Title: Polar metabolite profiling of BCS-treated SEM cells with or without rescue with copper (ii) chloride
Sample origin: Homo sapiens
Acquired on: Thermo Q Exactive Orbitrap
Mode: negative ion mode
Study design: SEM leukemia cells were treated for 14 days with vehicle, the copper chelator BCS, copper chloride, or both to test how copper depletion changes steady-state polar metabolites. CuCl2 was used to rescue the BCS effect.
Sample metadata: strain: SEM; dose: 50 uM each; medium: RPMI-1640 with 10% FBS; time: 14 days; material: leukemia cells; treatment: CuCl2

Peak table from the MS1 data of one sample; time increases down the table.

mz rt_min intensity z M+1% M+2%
90.971 11.23 2.4e5 - - -
394.031 11.23 1.7e5 - - -
183.103 11.23 1.5e5 - - -
387.970 11.23 1.2e5 - - -
255.015 11.25 1.7e5 - - -
295.046 11.25 1.7e5 - - -
179.020 11.26 1.7e6 1 7 -
261.966 11.26 1.7e6 1 7 4
279.015 11.26 1.6e6 1 14 -
249.025 11.26 5.2e5 1 11 -
309.046 11.26 4.4e5 - - -
549.938 11.26 2.6e5 - - -
241.035 11.26 2.4e5 - - -
287.041 11.26 2.4e5 - - -
200.986 11.26 1.9e5 - - -
256.046 11.26 1.3e5 - - -
106.023 11.26 1.2e5 - - -
159.030 11.26 1.2e5 - - -
265.056 11.26 1.2e5 - - -
189.041 11.26 1.2e5 - - -
572.977 11.26 1.1e5 - - -
319.044 11.28 2.8e5 - - -
175.036 11.31 1.6e6 1 7 -
132.030 11.31 1.4e6 - - -
267.036 11.31 5.9e5 1 8 -
391.089 11.31 1.5e5 1 16 -
509.059 11.33 2.6e5 - - -
363.069 11.33 1.2e5 - - -
247.046 11.33 1.6e6 1 10 -
293.051 11.33 1.5e6 1 11 -
249.062 11.33 5.8e5 1 9 -
388.966 11.33 3.9e5 - - -
367.031 11.33 2.5e5 1 17 -
205.035 11.33 1.4e5 - - -
316.981 11.33 1.1e5 - - -
281.051 11.36 3.3e5 - - -
373.042 11.36 1.2e5 - - -
321.047 11.38 2.8e5 1 20 -
323.062 11.38 1.6e5 - - -
221.030 11.38 1.0e6 1 10 -
257.030 11.38 6.6e5 1 12 -
263.041 11.38 4.8e5 1 9 -
315.036 11.38 3.6e5 1 14 -
333.046 11.38 2.8e5 - - -
237.004 11.38 2.1e5 - - -
347.062 11.38 1.9e5 - - -
227.020 11.38 1.9e5 - - -
141.019 11.38 1.7e5 - - -
271.009 11.38 1.6e5 - - -
363.057 11.38 1.5e5 - - -
234.989 11.38 1.5e5 - - -
219.051 11.38 1.4e5 - - -
329.052 11.38 1.4e5 - - -
451.073 11.38 1.4e5 - - -
339.057 11.38 1.1e5 - - -
243.015 11.40 1.2e5 - - -
275.041 11.41 1.3e6 1 13 -
341.073 11.41 1.1e6 1 14 9
188.982 11.41 2.4e5 - - -
185.046 11.41 2.2e5 - - -
377.073 11.41 1.8e5 1 20 -
178.983 11.46 4.0e5 - - -
335.007 11.49 1.2e6 1 9 -
300.950 11.49 6.0e5 - - -
173.009 11.49 5.3e5 - - -
334.010 11.49 3.4e5 - - -
365.017 11.49 2.7e5 1 24 -
337.022 11.49 2.1e5 - - -
183.030 11.49 1.9e5 - - -
291.017 11.49 1.8e5 - - -
319.012 11.49 1.5e5 - - -
116.983 11.49 1.4e5 - - -
311.041 11.49 1.3e5 - - -
246.990 11.50 8.7e5 - - -
293.032 11.50 2.9e5 - - -
245.994 11.50 2.1e5 - - -
263.022 11.50 1.8e5 - - -
307.011 11.50 1.3e5 - - -
303.084 11.51 1.3e6 1 11 1
184.986 11.51 4.2e5 - - -
285.073 11.51 3.9e5 1 16 -
72.993 11.51 3.9e5 - - -
277.001 11.51 3.8e5 - - -
222.972 11.51 2.1e5 - - -
139.040 11.51 1.8e5 - - -
119.003 11.51 1.4e5 - - -
299.953 11.51 1.2e5 - - -
276.005 11.51 1.1e5 - - -
201.041 11.56 2.7e5 - - -
402.012 11.56 1.6e5 - - -
330.961 11.56 1.3e5 - - -
378.927 11.56 1.3e5 - - -
291.036 11.59 1.2e6 1 11 -
335.043 11.59 8.5e5 1 10 -
407.084 11.59 2.9e5 1 20 -
303.036 11.61 2.7e5 - - -
334.047 11.61 2.0e5 - - -
351.057 11.61 1.7e5 - - -
438.014 11.61 1.5e5 1 25 -
265.057 11.61 1.3e5 - - -
319.067 11.61 1.1e5 - - -
258.921 11.63 2.0e5 - - -
172.958 11.64 7.2e5 - - -
343.031 11.64 2.7e5 1 17 -
335.062 11.64 2.5e5 - - -
168.981 11.64 1.9e5 - - -
154.015 11.64 1.5e5 - - -
157.015 11.64 1.2e5 - - -
211.025 11.64 1.2e5 - - -
143.035 11.64 1.2e5 - - -
317.052 11.66 2.7e5 1 17 -
279.036 11.69 9.8e5 1 11 -
177.019 11.69 2.5e5 - - -
170.994 11.69 2.1e5 - - -
403.052 11.69 2.0e5 - - -
187.025 11.69 1.5e5 - - -
232.925 11.69 1.2e5 - - -
276.932 11.69 1.1e5 - - -
305.052 11.71 8.5e5 1 14 -
313.004 11.71 4.9e5 1 7 -
221.009 11.71 4.5e5 - - -
219.015 11.71 8.1e5 - - -
282.994 11.71 3.0e5 - - -
252.982 11.71 2.9e5 - - -
205.035 11.71 2.8e5 - - -
262.953 11.71 2.7e5 - - -
345.047 11.71 2.0e5 - - -
231.015 11.71 1.6e5 - - -
477.068 11.71 1.6e5 - - -
189.004 11.71 1.5e5 - - -
340.931 11.71 1.4e5 - - -
369.047 11.71 1.3e5 - - -
312.008 11.71 1.3e5 - - -
390.982 11.74 3.7e5 1 14 4
360.971 11.74 2.1e5 1 6 -
447.079 11.74 1.7e5 1 23 -
142.999 11.74 1.1e5 - - -
209.030 11.76 1.0e6 - - -
158.010 11.76 6.1e5 - - -
267.036 11.76 2.1e5 - - -
114.020 11.76 1.1e5 - - -
287.953 11.81 2.0e6 - - -
348.917 11.81 4.6e5 - - -
269.943 11.81 4.3e5 - - -
289.949 11.81 9.2e5 - - -
312.943 11.81 4.4e5 - - -
138.988 11.81 3.6e5 - - -
744.087 11.81 3.3e5 1 28 -
617.956 11.81 2.5e5 1 34 19
371.539 11.81 2.2e5 2 22 -
186.965 11.81 2.2e5 - - -
314.946 11.81 1.5e5 - - -
216.939 11.81 1.4e5 - - -
304.996 11.81 1.3e5 - - -
120.977 11.81 1.2e5 - - -
418.903 11.83 1.4e5 - - -
324.898 11.83 1.1e5 - - -
200.965 11.84 1.6e6 1 6 -
290.947 11.84 1.3e6 1 10 14
110.970 11.84 8.2e5 - - -
88.991 11.84 4.7e5 - - -
299.917 11.84 4.4e5 1 32 4
307.011 11.84 4.2e5 1 11 -
221.939 11.84 4.0e5 - - -
305.063 11.84 3.8e5 1 15 -
89.010 11.84 3.5e5 - - -
402.926 11.84 3.2e5 1 23 8
192.962 11.84 2.9e5 - - -
144.946 11.84 2.3e5 - - -
233.011 11.84 1.7e5 - - -
321.901 11.84 1.5e5 - - -
236.969 11.84 1.5e5 - - -
424.907 11.84 1.3e5 - - -
150.952 11.84 1.2e5 - - -
510.957 11.84 1.2e5 1 32 -
103.040 11.84 1.1e5 - - -
306.926 11.86 4.3e5 - - -
209.976 11.86 1.8e6 - - -
270.939 11.86 1.8e6 - - -
132.995 11.86 9.6e5 - - -
204.980 11.86 8.2e5 - - -
376.895 11.86 6.0e5 1 16 10
263.022 11.86 5.6e5 1 10 -
128.968 11.86 5.3e5 - - -
282.957 11.86 3.8e5 - - -
202.942 11.86 3.7e5 - - -
300.914 11.86 3.6e5 1 5 -
154.947 11.86 2.9e5 - - -
226.932 11.86 2.6e5 - - -
200.953 11.86 2.2e5 - - -
131.999 11.86 2.2e5 - - -
271.939 11.86 2.2e5 - - -
203.020 11.86 1.9e5 - - -
203.983 11.86 1.9e5 - - -
114.984 11.86 1.6e5 - - -
308.073 11.88 2.3e5 2 27 -
349.903 11.88 1.8e5 - - -
347.920 11.88 1.3e5 - - -
617.156 11.89 9.8e5 1 22 12
88.991 11.89 4.8e5 - - -
211.972 11.89 3.2e5 - - -
611.148 11.89 2.9e5 1 25 13
300.076 11.89 2.0e5 - - -
424.920 11.89 1.8e5 - - -
396.970 11.89 1.6e5 - - -
185.009 11.89 1.6e5 - - -
139.004 11.89 1.3e5 - - -
359.062 11.89 1.3e5 - - -
272.936 11.89 1.3e5 - - -
639.137 11.91 1.4e5 1 22 -
673.077 11.91 1.1e5 1 26 39
198.954 11.92 4.7e5 - - -
166.975 11.92 3.9e5 - - -
588.076 11.92 3.0e5 1 25 -
197.958 11.92 1.7e5 - - -
392.924 11.92 1.3e5 1 20 -
239.020 11.94 3.3e5 1 17 -
115.004 11.94 3.0e5 - - -
88.966 11.94 2.2e5 - - -
218.994 11.94 1.5e5 - - -
290.954 11.94 1.3e5 - - -
213.004 11.94 1.2e5 - - -
366.928 11.96 1.4e6 1 22 11
365.931 11.96 2.8e5 - - -
409.976 11.97 3.3e5 1 19 -
237.004 11.97 2.4e5 1 23 -
233.030 11.99 6.7e5 - - -
444.905 11.99 2.4e5 1 29 -
125.024 11.99 1.8e5 - - -
340.931 11.99 1.2e5 - - -
150.962 11.99 1.1e5 - - -
387.057 12.02 2.9e5 - - -
208.938 12.02 2.2e5 - - -
452.083 12.02 1.5e5 - - -
118.942 12.04 6.4e5 - - -
138.971 12.07 1.1e6 - - -
140.983 12.07 6.7e5 - - -
216.909 12.07 5.6e5 - - -
231.015 12.07 5.5e5 - - -
205.035 12.07 3.5e5 - - -
170.994 12.07 3.4e5 - - -
353.073 12.07 3.4e5 1 14 -
390.982 12.07 3.3e5 - - -
168.964 12.07 3.0e5 - - -
261.073 12.07 2.7e5 - - -
99.009 12.07 2.7e5 - - -
373.042 12.07 1.9e5 - - -
247.057 12.07 1.4e5 - - -
194.928 12.09 5.8e5 - - -
492.932 12.09 2.5e5 1 19 -
377.073 12.09 2.5e5 1 26 -
174.938 12.09 1.6e5 - - -
98.956 12.09 1.2e5 - - -
261.025 12.11 4.9e5 - - -
602.905 12.11 1.8e5 - - -
252.915 12.11 1.3e5 - - -
217.035 12.12 2.2e5 - - -
191.010 12.12 1.5e5 - - -
182.994 12.12 1.3e5 - - -
372.971 12.14 1.5e6 1 16 5
294.994 12.14 1.5e6 - - -
293.997 12.14 4.5e5 - - -
371.975 12.14 3.8e5 - - -
219.015 12.14 3.6e5 - - -
177.004 12.14 3.5e5 - - -
351.038 12.14 3.2e5 1 11 -
267.015 12.14 2.5e5 - - -
602.909 12.14 2.0e5 - - -
450.948 12.14 1.8e5 - - -
350.042 12.14 1.1e5 - - -
442.017 12.16 3.1e5 1 11 -
504.930 12.17 1.6e6 1 24 17
402.995 12.17 4.3e5 1 9 -
484.966 12.17 2.3e5 1 7 -
520.909 12.17 1.7e5 - - -
191.089 12.17 1.4e5 - - -
562.985 12.17 1.3e5 - - -
535.883 12.19 1.6e5 1 13 -
251.962 12.19 8.4e5 2 26 -
392.904 12.19 1.3e5 - - -
154.015 12.19 1.2e5 - - -
483.965 12.21 5.4e5 - - -
526.912 12.21 1.8e5 1 30 -
129.019 12.22 2.0e6 1 6 -
190.950 12.22 1.8e5 - - -
493.946 12.22 1.5e5 - - -
85.029 12.24 5.3e5 - - -
248.973 12.24 3.6e5 - - -
197.009 12.24 3.4e5 - - -
244.046 12.24 2.6e5 - - -
295.885 12.24 2.3e5 - - -
123.999 12.27 1.6e6 - - -
290.968 12.27 3.5e5 - - -
212.989 12.27 1.4e5 - - -
191.091 12.27 1.4e5 - - -
153.019 12.27 1.4e5 - - -
309.992 12.29 1.2e5 - - -
207.015 12.29 1.9e6 1 6 -
129.019 12.29 1.6e6 - - -
163.025 12.29 1.2e6 1 6 -
388.966 12.29 3.1e5 1 14 -
221.030 12.29 1.5e5 - - -
155.071 12.29 1.2e5 - - -
310.988 12.32 4.8e5 1 7 -
166.041 12.32 1.4e5 - - -
213.005 12.32 1.2e5 - - -
106.996 12.35 1.5e6 - - -
108.003 12.35 3.3e5 - - -
199.134 12.35 1.3e5 - - -
321.047 12.37 1.0e6 1 15 -
198.059 12.37 5.7e5 - - -
365.036 12.37 2.5e5 1 5 -
249.171 12.37 2.2e5 - - -
93.001 12.37 1.6e5 - - -
231.000 12.37 1.6e5 - - -
197.971 12.40 2.7e5 - - -
259.046 12.40 2.4e5 - - -
110.025 12.40 1.3e5 - - -
288.917 12.42 1.7e5 - - -
338.989 12.42 9.2e5 - - -
418.963 12.42 4.0e5 - - -
604.071 12.42 3.4e5 1 21 -
157.014 12.42 3.3e5 - - -
277.057 12.42 2.6e5 - - -
275.935 12.42 1.5e5 - - -
126.986 12.42 1.1e5 - - -
197.996 12.45 1.7e6 - - -
197.994 12.45 1.7e6 - - -
110.991 12.45 1.2e6 1 7 -
175.025 12.45 1.2e6 - - -
122.991 12.45 8.9e5 - - -
219.969 12.45 8.1e5 - - -
108.004 12.45 7.8e5 - - -
503.946 12.45 4.6e5 1 34 -
197.908 12.45 4.4e5 - - -
205.035 12.45 3.1e5 - - -
199.346 12.45 2.7e5 - - -
196.641 12.45 2.6e5 - - -
98.490 12.45 2.4e5 - - -
124.994 12.45 2.1e5 - - -
253.035 12.45 1.7e5 - - -
113.024 12.45 1.6e5 - - -
93.019 12.45 1.6e5 - - -
429.068 12.45 1.4e5 - - -
198.986 12.47 1.3e6 - - -
213.982 12.47 1.3e6 - - -
460.900 12.47 1.1e6 1 18 -
151.994 12.47 7.3e5 - - -
251.470 12.47 6.9e5 - - -
136.994 12.47 6.3e5 - - -
138.986 12.47 4.9e5 - - -
227.020 12.47 4.3e5 1 16 -
135.986 12.47 4.1e5 - - -
239.020 12.47 3.6e5 - - -
168.984 12.47 3.5e5 - - -
286.919 12.47 3.2e5 - - -
139.994 12.47 3.0e5 - - -
235.943 12.47 1.6e5 - - -
154.994 12.47 1.5e5 - - -
133.087 12.47 1.5e5 - - -
107.991 12.47 1.5e5 - - -
297.912 12.47 1.5e5 - - -
177.092 12.47 1.4e5 - - -
440.945 12.47 1.1e5 1 11 -
481.977 12.50 2.1e6 1 10 -
197.978 12.50 1.6e6 - - -
197.913 12.50 8.5e5 - - -
154.996 12.50 3.7e5 - - -
212.002 12.50 3.5e5 - - -
349.042 12.50 2.3e5 - - -
153.946 12.50 2.0e5 - - -
167.989 12.50 1.9e5 - - -
155.071 12.50 1.3e5 - - -
503.961 12.50 1.2e5 - - -
169.992 12.52 1.0e6 - - -
156.001 12.52 2.6e5 - - -
259.961 12.52 2.5e5 - - -
226.018 12.52 2.2e5 - - -
230.986 12.52 1.9e5 - - -
251.971 12.52 1.7e5 - - -
402.012 12.52 1.6e5 - - -
408.981 12.52 1.5e5 - - -
168.082 12.52 1.4e5 - - -
297.026 12.52 1.2e5 - - -
127.040 12.52 1.2e5 - - -
319.031 12.55 2.0e5 - - -
377.036 12.55 1.8e5 - - -
396.971 12.55 1.7e5 - - -
187.098 12.55 1.6e5 - - -
197.010 12.55 1.3e5 - - -
122.033 12.55 1.2e5 - - -
84.009 12.55 1.2e5 - - -
459.906 12.57 5.0e5 - - -
215.020 12.57 3.3e5 - - -
385.042 12.57 2.3e5 1 21 -
363.038 12.57 1.7e5 - - -
185.003 12.57 1.7e5 - - -
280.983 12.57 1.6e5 - - -
154.048 12.57 1.5e5 - - -
213.186 12.57 1.4e5 - - -
